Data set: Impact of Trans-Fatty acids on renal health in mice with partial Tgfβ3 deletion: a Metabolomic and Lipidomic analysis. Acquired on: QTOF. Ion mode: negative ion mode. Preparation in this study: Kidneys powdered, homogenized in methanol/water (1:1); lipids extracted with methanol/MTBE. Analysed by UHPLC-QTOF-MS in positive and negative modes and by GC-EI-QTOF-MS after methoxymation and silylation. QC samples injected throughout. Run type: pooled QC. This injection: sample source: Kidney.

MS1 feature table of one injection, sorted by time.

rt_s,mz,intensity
1443,258.982,1.0e3
1447,305.914,1.0e3
1447,141.889,9.8e2
1448,100.953,3.4e3
1448,337.867,1.3e3
1448,155.915,1.0e3
1449,61.989,1.2e3
1449,166.923,1.1e3
1450,256.934,1.0e3
1450,660.819,9.8e2
1452,188.933,2.2e3
1453,484.831,1.1e3
1454,131.996,1.2e3
1454,166.866,9.9e2
1455,306.911,1.6e3
1455,151.895,1.2e3
1455,445.832,1.1e3
1456,219.960,1.3e3
1456,806.975,1.0e3
1457,178.952,1.6e3
1457,344.979,1.0e3
1459,225.916,1.1e3
1460,191.931,1.8e3
1460,398.884,1.5e3
1461,262.911,1.1e3
1461,592.835,1.1e3
1462,294.953,1.6e3
1462,291.883,1.0e3
1463,336.865,2.6e3
1463,97.947,1.1e3
1463,256.932,1.0e3
1464,148.949,1.1e3
1464,550.799,9.9e2
1465,219.952,1.3e3
1468,171.875,1.0e3
1469,539.897,1.0e3
1470,524.848,1.4e3
1471,266.151,1.2e3
1471,144.870,1.0e3
1472,155.915,1.2e3
1472,174.996,1.0e3
1473,774.950,1.4e3
1473,404.862,1.1e3
1473,269.130,1.0e3
1474,166.922,1.1e3
1474,225.897,1.0e3
1475,147.893,1.0e3
1475,236.928,1.0e3
1476,233.935,1.2e3
1476,250.145,9.9e2
1477,180.913,1.9e3
1477,523.777,1.5e3
1477,792.952,1.0e3
1479,88.934,1.2e3
1479,922.938,1.1e3
1480,248.883,1.3e3
1481,336.862,2.3e3
1481,182.900,1.1e3
1481,376.926,1.0e3
1482,206.942,1.5e3
1482,294.883,1.2e3
1483,440.887,1.4e3
1484,180.903,3.5e3
1484,254.935,2.0e3
1484,447.974,1.3e3
1484,458.862,1.3e3
1484,340.984,1.0e3
1484,303.862,1.0e3
1484,250.982,9.9e2
1485,459.001,1.2e3
1485,232.892,1.1e3
1485,301.931,1.1e3
1486,233.944,1.1e3
1486,620.780,1.1e3
1486,256.933,1.1e3
1486,608.805,1.0e3
1486,622.772,1.0e3
1487,814.098,9.8e2
1488,219.951,1.7e3
1488,339.988,1.2e3
1489,145.896,2.3e3
1489,826.956,9.8e2
1490,170.911,1.2e3
1491,113.941,1.1e3
1492,512.973,1.1e3
1492,500.976,1.1e3
1492,846.958,9.9e2
1493,184.920,1.5e3
1493,321.893,1.2e3
1493,88.933,1.1e3
1493,205.985,1.0e3
1494,116.986,1.4e3
1494,274.863,1.3e3
1494,290.932,1.1e3
1494,344.860,1.0e3
1494,1144.925,9.8e2
1495,141.889,1.0e3
1495,404.854,1.0e3
1495,246.935,1.0e3
1496,542.823,1.3e3
1496,291.885,1.1e3
1496,233.946,1.0e3
1497,550.799,1.1e3
1497,310.860,1.0e3
1498,188.947,1.8e3
1498,236.950,1.5e3
1498,148.951,1.2e3
1498,236.929,1.2e3
1498,304.983,1.0e3
1498,243.889,9.9e2
1499,178.993,1.6e3
1500,446.905,1.2e3
1500,480.879,1.0e3
1501,157.931,1.2e3
1502,291.883,1.0e3
1503,336.877,1.9e3
1503,303.913,1.2e3
1503,339.987,1.2e3
1504,258.981,1.1e3
1504,940.946,1.1e3
1504,618.781,1.0e3
1505,336.861,2.6e3
1505,254.934,2.0e3
1505,375.951,1.4e3
1505,473.284,1.3e3
1505,219.951,1.2e3
1505,136.894,1.1e3
1506,181.992,1.0e3
1508,608.804,9.8e2
1509,222.982,1.2e3
1510,181.926,1.4e3
1510,776.960,1.2e3
1510,592.834,1.1e3
1510,550.799,1.0e3
1510,344.861,1.0e3
1511,137.900,2.0e3
1511,164.837,1.1e3
1511,233.939,1.0e3
1511,462.978,1.0e3
1512,510.981,1.1e3
1513,269.131,1.1e3
1513,139.006,1.1e3
1514,330.897,1.5e3
1514,321.891,1.2e3
1514,890.950,1.1e3
1514,262.912,1.1e3
1514,246.936,1.0e3
1515,239.947,1.0e3
1515,560.978,9.9e2
1516,236.928,1.1e3
1517,426.969,2.1e3
1517,812.948,1.3e3
1517,826.957,1.0e3
1517,460.212,9.8e2
1519,622.772,1.0e3
1520,180.901,3.8e3
1520,995.939,1.9e3
1520,276.896,1.4e3
1520,742.955,1.3e3
1520,674.958,1.1e3
1521,339.874,1.5e3
1521,116.986,1.4e3
1521,166.866,1.1e3
1522,308.860,1.6e3
1522,310.860,1.2e3
1522,97.946,1.2e3
1522,339.988,1.0e3
1523,174.908,1.3e3
1523,233.944,1.1e3
1524,336.865,2.7e3
1524,250.982,1.2e3
1524,328.955,1.1e3
1524,291.883,1.0e3
1525,254.935,2.0e3
1525,295.989,1.3e3
1525,296.990,1.2e3
1525,204.892,1.1e3
1526,520.908,1.0e3
1527,373.954,3.0e3
1527,222.950,2.0e3
1527,191.001,1.5e3
1527,276.893,1.1e3
1528,445.832,1.1e3
1528,303.861,1.1e3
1528,459.002,1.1e3
1529,200.940,1.6e3
1529,304.983,1.2e3
1529,268.982,1.1e3
1530,121.030,1.3e3
1531,172.867,2.1e3
1531,337.205,1.5e3
1531,194.951,1.0e3
1531,84.939,1.0e3
1532,248.937,1.3e3
1532,151.891,1.2e3
1532,137.873,1.1e3
1533,392.882,1.1e3
1533,225.915,1.0e3
1533,318.891,1.0e3
1534,128.933,1.3e3
